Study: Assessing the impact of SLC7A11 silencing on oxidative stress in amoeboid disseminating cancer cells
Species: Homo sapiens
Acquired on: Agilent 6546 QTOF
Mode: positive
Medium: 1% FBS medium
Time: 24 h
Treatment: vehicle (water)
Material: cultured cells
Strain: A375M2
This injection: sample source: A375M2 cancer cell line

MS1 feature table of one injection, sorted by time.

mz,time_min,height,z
244.078,3.47,6.9e3,-
166.062,3.48,1.6e4,-
144.065,3.48,1.0e4,-
310.112,3.48,1.0e4,-
121.028,3.48,8.3e3,-
126.054,3.48,7.8e3,-
552.020,3.48,6.2e3,-
204.086,3.50,3.4e4,1
138.054,3.50,1.4e4,1
608.087,3.50,1.3e4,1
186.075,3.50,1.3e4,-
646.035,3.50,1.2e4,1
828.014,3.50,9.6e3,1
849.994,3.50,8.6e3,1
793.990,3.50,8.5e3,1
130.049,3.50,7.7e3,-
871.977,3.50,5.7e3,1
668.029,3.50,5.6e3,-
129.065,3.52,1.9e4,-
668.017,3.52,1.1e4,1
690.004,3.52,6.5e3,1
806.031,3.52,6.2e3,-
220.934,3.53,2.2e4,-
118.920,3.53,2.1e4,-
214.917,3.53,2.0e4,-
242.916,3.53,1.7e4,-
136.930,3.53,1.4e4,-
129.138,3.53,1.4e4,-
196.907,3.53,1.3e4,-
365.104,3.53,1.2e4,-
112.112,3.53,1.1e4,-
203.222,3.53,7.7e3,-
236.899,3.53,6.5e3,-
264.898,3.53,6.3e3,-
202.924,3.55,1.1e4,-
136.048,3.55,1.1e4,-
154.058,3.55,9.2e3,-
1054.339,3.55,7.3e3,1
595.928,3.57,1.6e4,-
771.890,3.57,1.0e4,-
113.029,3.57,8.8e3,-
528.938,3.57,7.2e3,-
550.919,3.57,5.4e3,-
567.932,3.58,2.8e4,1
727.928,3.58,2.7e4,1
749.909,3.58,1.9e4,-
376.918,3.58,1.3e4,-
115.050,3.58,1.1e4,-
589.916,3.58,9.6e3,-
892.287,3.58,8.8e3,1
1102.923,3.58,8.7e3,-
1096.913,3.58,8.7e3,-
506.955,3.58,8.4e3,-
743.894,3.58,7.8e3,-
721.915,3.58,7.5e3,-
416.910,3.58,7.1e3,-
729.903,3.58,6.1e3,-
1014.994,3.60,2.9e4,1
1080.938,3.60,2.3e4,1
250.092,3.60,1.7e4,1
705.945,3.60,1.7e4,1
280.898,3.60,1.7e4,-
1052.944,3.60,1.6e4,1
1074.924,3.60,1.4e4,1
639.071,3.60,1.3e4,-
661.052,3.60,1.0e4,-
1234.921,3.60,8.7e3,-
302.880,3.60,7.5e3,-
216.897,3.60,7.2e3,-
1256.901,3.60,5.9e3,-
683.034,3.60,5.7e3,-
802.455,3.60,5.4e3,-
335.093,3.62,2.1e4,1
410.025,3.62,1.2e4,-
394.929,3.62,1.1e4,-
116.070,3.62,9.7e3,-
721.910,3.62,8.1e3,-
146.117,3.63,3.3e4,1
549.969,3.63,9.8e3,-
330.058,3.63,9.3e3,-
957.008,3.63,9.3e3,1
730.235,3.63,8.2e3,1
778.205,3.63,7.4e3,-
1074.943,3.63,6.8e3,1
450.017,3.65,3.6e4,1
198.088,3.65,2.8e4,-
346.040,3.65,2.2e4,-
524.056,3.65,2.0e4,1
214.154,3.65,2.0e4,-
119.035,3.65,1.9e4,-
324.058,3.65,1.8e4,-
444.030,3.65,1.3e4,-
568.183,3.65,1.2e4,1
744.080,3.65,1.1e4,-
547.954,3.65,9.3e3,-
835.263,3.65,9.2e3,-
130.049,3.65,9.1e3,-
466.011,3.65,7.7e3,-
141.065,3.65,7.1e3,-
707.923,3.65,7.0e3,-
1193.086,3.65,6.7e3,-
1076.925,3.65,6.5e3,-
109.051,3.65,6.5e3,-
685.279,3.65,6.3e3,-
1054.950,3.65,6.1e3,-
840.076,3.65,5.7e3,-
577.965,3.65,5.6e3,-
369.248,3.67,2.6e4,1
209.128,3.67,2.3e4,1
126.054,3.67,2.1e4,1
160.132,3.67,1.6e4,-
565.964,3.67,1.4e4,-
130.086,3.67,1.2e4,-
471.999,3.67,1.2e4,-
343.232,3.67,1.2e4,-
862.058,3.67,1.0e4,1
211.143,3.67,7.6e3,-
593.959,3.67,7.4e3,-
135.029,3.67,7.2e3,-
277.101,3.67,6.3e3,-
110.070,3.67,6.2e3,-
228.170,3.67,6.2e3,-
723.917,3.67,6.1e3,-
586.030,3.68,2.0e4,1
110.059,3.68,1.5e4,-
708.077,3.68,1.4e4,1
155.117,3.68,1.4e4,-
361.182,3.68,1.3e4,-
357.248,3.68,9.6e3,1
124.075,3.68,9.3e3,-
465.982,3.68,9.0e3,-
884.040,3.68,7.9e3,-
169.133,3.68,7.9e3,-
167.092,3.68,6.6e3,-
294.142,3.68,6.4e3,-
195.112,3.68,6.3e3,-
303.238,3.68,6.1e3,-
721.940,3.68,5.4e3,-
561.942,3.70,1.9e4,1
313.222,3.70,1.5e4,1
589.939,3.70,1.4e4,1
252.169,3.70,8.1e3,-
743.921,3.70,7.4e3,-
611.924,3.70,7.4e3,3
605.909,3.70,6.3e3,1
583.925,3.72,1.6e4,1
470.258,3.72,6.5e3,-
605.903,3.72,5.7e3,-
100.075,3.72,5.6e3,-
137.070,3.77,2.1e4,1
280.091,3.77,8.2e3,-
156.101,3.77,5.5e3,-
235.118,3.78,9.4e3,-
150.077,3.80,1.8e4,-
281.124,3.80,1.1e4,-
371.227,3.80,1.1e4,-
200.974,3.80,6.2e3,-
242.916,3.82,3.4e4,-
348.938,3.82,9.1e3,-
370.920,3.82,7.3e3,-
420.856,3.83,1.1e4,-
145.049,3.85,1.8e4,-
144.101,3.87,1.7e4,1
440.860,3.87,9.9e3,-
264.898,3.88,1.3e4,-
224.905,3.88,1.0e4,-
418.877,3.90,9.9e3,-
462.842,3.92,7.5e3,-
126.127,3.98,6.3e3,-
203.222,4.00,8.7e3,-
136.931,4.05,1.2e4,-
258.881,4.05,1.1e4,-
102.942,4.10,6.4e3,-
396.895,4.15,8.0e3,-
100.112,4.20,6.7e3,-
236.909,4.20,6.2e3,-
360.938,4.22,6.1e3,-
398.874,4.23,1.5e4,-
922.006,4.35,1.2e4,-
348.938,4.35,6.8e3,-
450.017,4.35,6.2e3,-
136.061,4.42,1.4e4,-
428.035,4.47,9.4e3,1
236.909,4.47,5.7e3,-
112.050,4.49,8.8e3,-
396.897,4.50,7.0e3,-
218.889,4.55,1.2e4,-
450.810,4.57,8.3e3,-
228.923,4.59,7.2e3,-
121.050,4.62,2.0e4,-
632.787,4.64,8.1e3,-
304.886,4.65,6.1e3,-
376.906,4.65,5.7e3,-
294.141,4.70,6.8e3,-
130.086,4.70,6.8e3,-
272.171,4.70,5.5e3,-
302.891,4.72,1.2e4,-
176.979,4.74,6.5e3,-
298.869,4.75,1.0e4,-
286.175,4.75,6.5e3,-
